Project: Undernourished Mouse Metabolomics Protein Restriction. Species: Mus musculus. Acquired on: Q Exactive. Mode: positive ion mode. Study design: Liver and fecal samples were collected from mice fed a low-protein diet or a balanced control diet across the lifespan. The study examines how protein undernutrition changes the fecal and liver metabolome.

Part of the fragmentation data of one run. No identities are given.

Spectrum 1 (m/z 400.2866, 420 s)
Dominant: 133.0628. Intermediate: 87.0566. Minor: 74.0247; 85.0297; 57.0710; 268.2309; 71.0866; 88.0406; 173.0585; 211.2086; 116.0362; 95.0869; 240.2354; 85.1024; 81.0710; 190.0847; 109.1028; 127.0522.

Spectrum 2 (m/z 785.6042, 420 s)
Dominant: 357.2835. Intermediate: 95.0869; 81.0710. Minor: 107.0871; 135.1188; 109.1028; 121.1030; 339.2728; 93.0713; 147.1189; 133.1030; 119.0873; 215.1825; 105.0715; 161.1348; 149.1347; 67.0553; 175.1506.

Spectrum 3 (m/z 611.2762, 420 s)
Dominant: 478.2690; 126.0239; 514.2902; 335.2418. Intermediate: 460.2563; 496.2804; 531.3181; 208.0665; 317.2315; 157.1034; 227.1462. Minor: 209.1357; 353.2520; 235.1527; 199.1515; 159.1194; 197.1350; 185.1353.

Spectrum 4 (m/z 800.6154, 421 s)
Dominant: 391.2894. Intermediate: 309.2620; 373.2788; 355.2681; 145.1033; 357.2834. Minor: 337.2570; 149.1352; 107.0869; 95.0869; 213.1667; 147.1190; 121.1029; 133.1030; 81.0712; 185.1353; 93.0711; 161.1351.

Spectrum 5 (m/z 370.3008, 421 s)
Dominant: 307.2314. Intermediate: 289.2208; 165.1300; 81.0711; 71.0867; 99.0820; 109.0665. Minor: 261.2253; 181.1618; 67.0551; 95.0867; 69.0709; 79.0553; 93.0715; 55.0553; 325.2432; 177.1296; 352.2894.

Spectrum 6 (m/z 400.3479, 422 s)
Dominant: 85.0297. Intermediate: 400.3477. Minor: 133.0628; 60.0819; 87.0566; 57.0710; 341.2734; 57.0346; 144.1042; 71.0866; 74.0247.

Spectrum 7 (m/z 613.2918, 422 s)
Dominant: 462.2739; 126.0239; 480.2848. Intermediate: 498.2953; 337.2573; 209.1357; 516.3063; 319.2466; 227.1466. Minor: 208.0669; 199.1512; 159.1194; 157.1037; 213.1669; 81.0711; 227.1824; 145.1034; 107.0871.

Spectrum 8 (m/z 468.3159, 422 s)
Dominant: 184.0762; 104.1086. Intermediate: 86.0977; 468.3159; 125.0019; 60.0818. Minor: 450.3050; 415.3266; 397.3154; 57.0710; 71.0741; 285.2473; 81.0711; 98.9858; 71.0866; 107.0872; 121.1031.

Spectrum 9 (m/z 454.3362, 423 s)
Dominant: 104.1086. Intermediate: 454.3354; 86.0977; 184.0762. Minor: 125.0018; 60.0819; 413.2734; 71.0740; 383.3366.

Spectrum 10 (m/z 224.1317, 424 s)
Dominant: 224.1314; 93.0713. Intermediate: 165.0571; 113.9654; 159.9715; 79.0554; 121.0667; 91.0556; 141.9606; 58.0662. Minor: 131.9766; 119.0511; 56.9433; 72.9382; 155.9773; 200.9751; 60.0819; 97.9702.

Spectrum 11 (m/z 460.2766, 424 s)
Dominant: 119.0874. Intermediate: 135.0827. Minor: 107.0871; 415.2175; 165.0943; 69.0345; 91.0555; 81.0712; 281.1406; 95.0873; 179.0731; 60.0455; 149.0982; 133.0665.

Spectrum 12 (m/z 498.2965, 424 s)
Dominant: 165.0935. Intermediate: 126.0239. Minor: 137.0983; 346.2097; 462.2735; 109.1029; 95.0869; 81.0710; 119.0871; 498.2928; 221.1933; 107.0870; 69.0710; 123.1189; 67.0553; 55.0554; 149.0974; 337.2565.

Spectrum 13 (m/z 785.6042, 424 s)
Dominant: 357.2838. Minor: 81.0711; 95.0869; 135.1188; 339.2729; 107.0871; 109.1029; 121.1031; 147.1191; 215.1828; 119.0875; 93.0713; 161.1348; 149.1348; 133.1033; 67.0553; 105.0716; 175.1505.

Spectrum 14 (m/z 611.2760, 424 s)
Dominant: 478.2690; 126.0238; 514.2914; 335.2417. Intermediate: 460.2570; 496.2826; 531.3152; 208.0667. Minor: 209.1357; 317.2315; 235.1516; 227.1465; 95.0869; 183.1196; 157.1037; 253.1625; 197.1355; 169.1037.

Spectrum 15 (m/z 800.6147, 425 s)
Dominant: 391.2896. Intermediate: 309.2623; 373.2785; 355.2680; 145.1033; 357.2841. Minor: 149.1345; 199.1512; 337.2587; 107.0872; 215.1831; 95.0871; 81.0711; 201.1673; 133.1030; 159.1192; 147.1190; 161.1349.

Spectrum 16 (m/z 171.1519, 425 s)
Dominant: 171.1517; 72.0455; 89.0722. Intermediate: 83.0866; 55.0553. Minor: 100.1136; 113.1093; 74.0248.

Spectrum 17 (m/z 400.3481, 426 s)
Dominant: 85.0297; 400.3476. Minor: 60.0819; 133.0628; 341.2728; 57.0710; 87.0566; 57.0346; 71.0866.

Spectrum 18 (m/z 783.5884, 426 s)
Dominant: 373.2786; 391.2900; 309.2620; 355.2676; 145.1034. Intermediate: 149.1345; 107.0871; 337.2566; 81.0711; 199.1512; 95.0869. Minor: 213.1673; 147.1188; 105.0715; 109.1029; 357.2840; 159.1189; 215.1824.

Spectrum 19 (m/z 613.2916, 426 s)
Dominant: 462.2737; 126.0238; 480.2843. Intermediate: 498.2955; 337.2569; 319.2464; 209.1355; 516.3064; 227.1466. Minor: 208.0668; 199.1511; 159.1191; 157.1034; 213.1672; 145.1034; 107.0871; 119.0874; 105.0715.

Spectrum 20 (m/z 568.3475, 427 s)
Dominant: 184.0761. Intermediate: 86.0977; 125.0017. Minor: 165.0935; 60.0819; 568.3456; 104.1085; 98.9855; 71.0740.

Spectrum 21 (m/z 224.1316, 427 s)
Dominant: 224.1313; 93.0713. Intermediate: 113.9654; 165.0570; 121.0666; 159.9716; 79.0553; 141.9608; 91.0555. Minor: 58.0662; 155.9770; 56.9433; 72.9383; 131.9764; 119.0512; 200.9754; 60.0819; 97.9702.

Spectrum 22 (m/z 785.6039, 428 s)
Dominant: 357.2837. Intermediate: 81.0711; 95.0870. Minor: 107.0871; 135.1188; 121.1029; 109.1029; 147.1189; 93.0714; 339.2730; 133.1033; 161.1350; 119.0872; 149.1348; 105.0715; 215.1825; 67.0553; 145.1032.

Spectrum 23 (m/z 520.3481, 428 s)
Dominant: 184.0761. Intermediate: 86.0977; 125.0017. Minor: 60.0819; 520.3485; 104.1085; 71.0740.

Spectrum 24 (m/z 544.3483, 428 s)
Dominant: 184.0761. Intermediate: 86.0977; 125.0018. Minor: 104.1085; 60.0819; 544.3464; 71.0740; 98.9857; 152.0588.

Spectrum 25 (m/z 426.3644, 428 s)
Dominant: 85.0296; 426.3635. Minor: 60.0819; 144.1042; 69.0710; 367.2886; 57.0346.

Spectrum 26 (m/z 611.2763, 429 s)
Dominant: 478.2692; 126.0239; 514.2910; 335.2416. Intermediate: 460.2585; 496.2814; 208.0670; 531.3182; 317.2310; 227.1460; 235.1519. Minor: 157.1034; 199.1511; 253.1621; 197.1360; 183.1193; 353.2511; 169.1038.

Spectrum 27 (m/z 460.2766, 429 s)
Dominant: 119.0874. Intermediate: 135.0825. Minor: 107.0871; 415.2167; 69.0346; 91.0557; 165.0936; 281.1425; 83.0504; 111.0459; 81.0710; 95.0871.

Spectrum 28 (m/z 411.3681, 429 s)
Dominant: 149.0984; 189.1302. Intermediate: 175.1144; 411.3676. Minor: 174.1067; 203.1460; 81.0711; 121.1030; 69.0709; 95.0871; 93.0712; 84.0822; 113.0013; 358.2867; 83.0866; 105.0716; 57.0709; 188.1226.

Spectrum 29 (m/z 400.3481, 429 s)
Dominant: 85.0297; 400.3475. Minor: 133.0628; 60.0819; 341.2726; 57.0709; 87.0565; 144.1042; 71.0868; 57.0346; 95.0871.

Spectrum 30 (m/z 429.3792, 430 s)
Dominant: 149.0984; 189.1302. Minor: 175.1145; 203.1459; 411.3672; 174.1063; 69.0710; 121.1033; 93.0712; 95.0870; 81.0711; 109.1029; 105.0715; 55.0554; 111.1185; 188.1218; 85.0296; 429.3749.

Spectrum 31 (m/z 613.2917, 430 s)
Dominant: 462.2737; 126.0238; 480.2845. Intermediate: 498.2951; 337.2570; 516.3059; 319.2465; 209.1355; 227.1464. Minor: 199.1511; 208.0667; 107.0871; 157.1035; 159.1192; 105.0715; 213.1667; 81.0711; 119.0873.

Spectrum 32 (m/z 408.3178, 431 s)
Dominant: 355.2681; 373.2787. Intermediate: 309.2622; 145.1035; 337.2573; 391.2889; 81.0711; 95.0869; 107.0872; 147.1188; 213.1666; 149.1346; 105.0716; 93.0713; 121.1033. Minor: 408.3136; 159.1191; 109.1029.

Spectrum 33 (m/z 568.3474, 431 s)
Dominant: 104.1085; 184.0760; 86.0977. Intermediate: 568.3480; 125.0017; 60.0819. Minor: 165.0934; 550.3366; 71.0740; 98.9856; 67.0553; 91.0556.

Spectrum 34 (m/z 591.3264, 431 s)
Dominant: 301.1589; 180.1045. Intermediate: 303.1746; 466.2401. Minor: 273.1638; 299.1429; 467.2423; 124.0775; 343.1701; 591.3246; 214.1499; 138.0933; 120.0825; 259.1476; 300.1467; 227.1207; 242.1444; 213.1048.

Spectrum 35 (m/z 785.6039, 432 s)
Dominant: 357.2838. Minor: 339.2733; 81.0711; 95.0869; 107.0872; 135.1189; 147.1191; 121.1031; 133.1034; 93.0713; 161.1350; 109.1027; 215.1828; 119.0876; 67.0553; 149.1350; 105.0715; 247.1727.

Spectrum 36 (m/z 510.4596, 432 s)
Dominant: 189.1303; 149.0983. Intermediate: 411.3681. Minor: 81.0711; 429.3789; 95.0869; 203.1455; 175.1141; 165.0934; 109.1031; 69.0710; 184.0765; 55.0553; 118.0882; 72.0817; 121.1032; 67.0553; 93.0713.

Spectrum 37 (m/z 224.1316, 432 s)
Dominant: 224.1314; 93.0712. Intermediate: 113.9654; 165.0572; 159.9714; 121.0666; 79.0554; 91.0556; 141.9606; 58.0662. Minor: 131.9762; 56.9433; 155.9772; 200.9749; 97.9702; 60.0818; 72.9381; 119.0510.

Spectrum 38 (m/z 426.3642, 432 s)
Dominant: 85.0297; 426.3636. Minor: 60.0819; 57.0346; 69.0710; 367.2892; 144.1042; 95.0870; 83.0867.

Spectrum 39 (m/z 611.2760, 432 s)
Dominant: 478.2693; 126.0239; 514.2911; 335.2420. Intermediate: 460.2581; 496.2787; 531.3210; 208.0666; 227.1469. Minor: 353.2523; 317.2322; 209.1350; 235.1513; 253.1628; 183.1196; 157.1034; 185.1353; 211.1517.

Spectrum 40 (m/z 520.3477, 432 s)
Dominant: 184.0761. Intermediate: 86.0977; 104.1085; 125.0018. Minor: 520.3477; 60.0819; 71.0740.

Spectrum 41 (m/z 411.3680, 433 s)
Dominant: 189.1302; 149.0984. Intermediate: 175.1144; 411.3674; 84.0820. Minor: 174.1063; 203.1461; 121.1030; 81.0713; 69.0710; 113.0016; 358.2879; 83.0866; 93.0712; 95.0870; 55.0553; 160.0907; 188.1226.

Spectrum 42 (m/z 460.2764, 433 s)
Dominant: 119.0874. Intermediate: 135.0825. Minor: 107.0872; 415.2166; 69.0347; 281.1427; 91.0555; 165.0933; 85.0297; 147.0674; 111.0458; 129.0566; 133.0667.

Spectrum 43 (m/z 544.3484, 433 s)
Dominant: 184.0761; 104.1085; 86.0977. Intermediate: 544.3477; 125.0017; 60.0819. Minor: 71.0741; 526.3376; 98.9856; 91.0556; 67.0553.

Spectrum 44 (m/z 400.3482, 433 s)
Dominant: 85.0297. Intermediate: 400.3476. Minor: 133.0628; 60.0819; 341.2718; 57.0710; 87.0566; 57.0346; 144.1044.

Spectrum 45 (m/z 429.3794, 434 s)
Dominant: 149.0984; 189.1302. Minor: 175.1144; 174.1064; 203.1458; 411.3677; 95.0870; 69.0710; 93.0714; 121.1029; 105.0716; 81.0710; 79.0555; 55.0554.

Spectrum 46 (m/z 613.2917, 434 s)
Dominant: 462.2737; 126.0238; 480.2843; 498.2952. Intermediate: 337.2569; 516.3054; 319.2468; 209.1357. Minor: 199.1510; 227.1467; 208.0670; 159.1192; 157.1033; 105.0714; 81.0711; 213.1674; 119.0874; 185.1350.

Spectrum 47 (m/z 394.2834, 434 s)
Dominant: 81.0711; 95.0869. Intermediate: 122.0289; 109.1029; 93.0713; 121.1032; 107.0872; 69.0710; 149.1348; 123.1188; 67.0553; 135.1187. Minor: 79.0554; 163.1508; 105.0717; 83.0868; 55.0554; 76.0228.

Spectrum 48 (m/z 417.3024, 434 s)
Dominant: 106.0515; 145.0630; 312.2577; 399.2905. Intermediate: 60.0455; 116.0360; 69.0710; 237.2244; 284.2621; 83.0867. Minor: 97.1024; 55.0554; 381.2778; 163.0733; 57.0710; 81.0711; 266.2512; 88.0406.

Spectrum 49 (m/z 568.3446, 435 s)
Dominant: 184.0761; 104.1086; 165.0935; 86.0977. Intermediate: 568.3481; 125.0018; 60.0818. Minor: 137.0983; 126.0238; 550.3358; 416.2885; 71.0741; 109.1030; 67.0552; 98.9857; 81.0711; 95.0868; 55.0552.

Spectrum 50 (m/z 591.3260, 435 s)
Dominant: 301.1590. Intermediate: 180.1046; 303.1746. Minor: 273.1636; 466.2400; 299.1432; 124.0776; 467.2434; 214.1496; 343.1696; 138.0934; 259.1471; 591.3221; 241.1360; 300.1465; 227.1201; 120.0827; 242.1440.

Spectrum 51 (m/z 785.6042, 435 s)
Dominant: 357.2836. Minor: 81.0710; 95.0868; 107.0872; 339.2724; 133.1031; 135.1188; 147.1192; 93.0713; 121.1029; 161.1348; 109.1025; 105.0714; 215.1824; 67.0553; 119.0877; 149.1345; 175.1516.

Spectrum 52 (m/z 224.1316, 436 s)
Dominant: 224.1313; 93.0713; 113.9654. Intermediate: 165.0571; 159.9715; 121.0666; 79.0554; 141.9606; 91.0555; 131.9763. Minor: 58.0662; 56.9433; 72.9381; 155.9767; 97.9701; 119.0508; 200.9749; 60.0819.

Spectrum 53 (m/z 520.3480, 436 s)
Dominant: 184.0760; 104.1085; 86.0976. Intermediate: 520.3476; 125.0017; 60.0819. Minor: 502.3361; 71.0740; 98.9857; 81.0711; 67.0552.

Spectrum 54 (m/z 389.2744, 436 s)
Dominant: 165.0933. Intermediate: 371.2631; 149.0984; 69.0710; 389.2738; 205.1253; 55.0552; 203.1095. Minor: 343.2665; 95.0868; 81.0711; 177.0935; 93.0713; 121.1028; 107.0872; 191.1097; 137.0984; 83.0867.

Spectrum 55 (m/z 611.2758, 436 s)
Dominant: 478.2690; 514.2905; 126.0239; 335.2416. Intermediate: 460.2568; 496.2797; 531.3158; 208.0668; 227.1453. Minor: 235.1513; 317.2307; 253.1627; 157.1035; 209.1355; 95.0868; 197.1348; 159.1192; 225.1659.

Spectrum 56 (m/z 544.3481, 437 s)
Dominant: 184.0761; 104.1085; 86.0977. Intermediate: 544.3474; 125.0018; 60.0819. Minor: 526.3367; 71.0741; 152.0589; 98.9856; 91.0556; 79.0554.

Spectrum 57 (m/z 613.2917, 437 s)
Dominant: 462.2737; 126.0238; 480.2842. Intermediate: 498.2951; 337.2570; 209.1354; 319.2465; 516.3062; 227.1466. Minor: 208.0668; 159.1192; 157.1037; 199.1511; 145.1034; 213.1670; 185.1353; 105.0715; 107.0871.

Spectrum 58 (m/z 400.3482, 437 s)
Dominant: 85.0296. Intermediate: 400.3477. Minor: 133.0627; 60.0819; 341.2737; 57.0710; 87.0565; 95.0868; 144.1037; 57.0346; 71.0866.

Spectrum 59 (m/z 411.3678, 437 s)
Dominant: 189.1301; 149.0983. Intermediate: 175.1143; 411.3669. Minor: 174.1063; 113.0013; 358.2877; 203.1467; 84.0818; 69.0711; 95.0867; 81.0710; 55.0552; 121.1031; 83.0868; 188.1217; 357.2827; 93.0711.

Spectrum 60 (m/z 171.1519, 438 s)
Dominant: 72.0455; 89.0722; 171.1516. Intermediate: 83.0868; 55.0553. Minor: 100.1138; 113.1085; 58.0261.

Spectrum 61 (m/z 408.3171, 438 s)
Dominant: 355.2679; 373.2786. Intermediate: 337.2568; 81.0711. Minor: 93.0712; 95.0869; 107.0872; 213.1665; 121.1030; 133.1031; 135.1187; 105.0713; 408.3160; 149.0983; 159.1191; 145.1037; 109.1029; 147.1189.

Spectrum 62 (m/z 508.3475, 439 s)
Dominant: 184.0761; 104.1085; 86.0977. Intermediate: 508.3465; 125.0017; 60.0818. Minor: 490.3358; 71.0740; 149.0984; 69.0709; 81.0709; 55.0552; 98.9853; 95.0867; 427.3616; 67.0552.

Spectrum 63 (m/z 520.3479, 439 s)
Dominant: 184.0761; 104.1085; 86.0977. Intermediate: 520.3475; 125.0017; 60.0819. Minor: 502.3360; 71.0740; 67.0554; 98.9855; 81.0711; 95.0871.

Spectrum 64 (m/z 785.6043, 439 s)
Dominant: 357.2835. Minor: 81.0710; 95.0869; 339.2728; 107.0871; 135.1187; 121.1030; 147.1190; 109.1027; 93.0712; 133.1032; 215.1828; 161.1350; 149.1345; 119.0874; 105.0714; 175.1506; 247.1727.

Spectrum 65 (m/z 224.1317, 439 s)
Dominant: 224.1313; 93.0713; 113.9654. Intermediate: 165.0570; 159.9715; 121.0667; 79.0554; 141.9608; 91.0556; 131.9761. Minor: 56.9433; 72.9382; 58.0662; 97.9702; 155.9764; 200.9756; 60.0819; 177.9586.

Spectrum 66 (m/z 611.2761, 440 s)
Dominant: 478.2691; 126.0238; 514.2908; 335.2412. Intermediate: 460.2574; 208.0670; 496.2810; 531.3167; 317.2314; 353.2534. Minor: 209.1363; 227.1459; 197.1357; 157.1036; 253.1611; 169.1039; 235.1513; 199.1510.

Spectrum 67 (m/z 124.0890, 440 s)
Dominant: 124.0888. Intermediate: 83.0615. Minor: 107.0618; 81.0458; 96.0457; 80.0508; 56.0505.

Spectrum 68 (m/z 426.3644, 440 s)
Dominant: 85.0297; 426.3636. Minor: 60.0819; 165.0939; 69.0709; 144.1040; 367.2891; 95.0870; 57.0346; 57.0709; 55.0553; 83.0865; 109.1027; 81.0712; 67.0553.

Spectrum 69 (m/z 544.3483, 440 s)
Dominant: 184.0760; 104.1085; 86.0976. Intermediate: 544.3467; 125.0017; 60.0819. Minor: 526.3375; 71.0740; 152.0587; 91.0557; 98.9856; 81.0711.

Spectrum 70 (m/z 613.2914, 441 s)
Dominant: 462.2739; 126.0238; 480.2844. Intermediate: 498.2952; 337.2567; 319.2460; 209.1355; 516.3066; 227.1470. Minor: 159.1195; 208.0673; 199.1509; 157.1036; 185.1352; 213.1668; 105.0715; 81.0711; 107.0871.

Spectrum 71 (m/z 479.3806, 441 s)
Dominant: 165.0935. Intermediate: 435.2677; 81.0710; 95.0870; 425.3469; 69.0710; 109.1026; 205.1258. Minor: 434.2672; 149.0981; 67.0553; 123.1186; 119.0873; 55.0553; 443.3572; 137.0979; 83.0868; 175.1140.

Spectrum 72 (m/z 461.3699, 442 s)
Dominant: 165.0936. Intermediate: 425.3467; 81.0711; 95.0870; 69.0710; 109.1027. Minor: 67.0553; 149.0982; 119.0874; 137.0984; 205.1254; 55.0554; 203.1096; 83.0866; 177.0937; 123.1188; 93.0714; 107.0871.

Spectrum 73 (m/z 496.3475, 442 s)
Dominant: 184.0762. Intermediate: 86.0977; 125.0018. Minor: 60.0819; 496.3473; 104.1086; 98.9857; 71.0741.

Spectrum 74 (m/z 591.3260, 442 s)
Dominant: 301.1590; 180.1046. Intermediate: 303.1748; 466.2404; 467.2430; 299.1433. Minor: 273.1629; 343.1702; 124.0777; 591.3259; 300.1468; 241.1373; 138.0934; 214.1493; 227.1211; 242.1446; 136.0778; 120.0828.
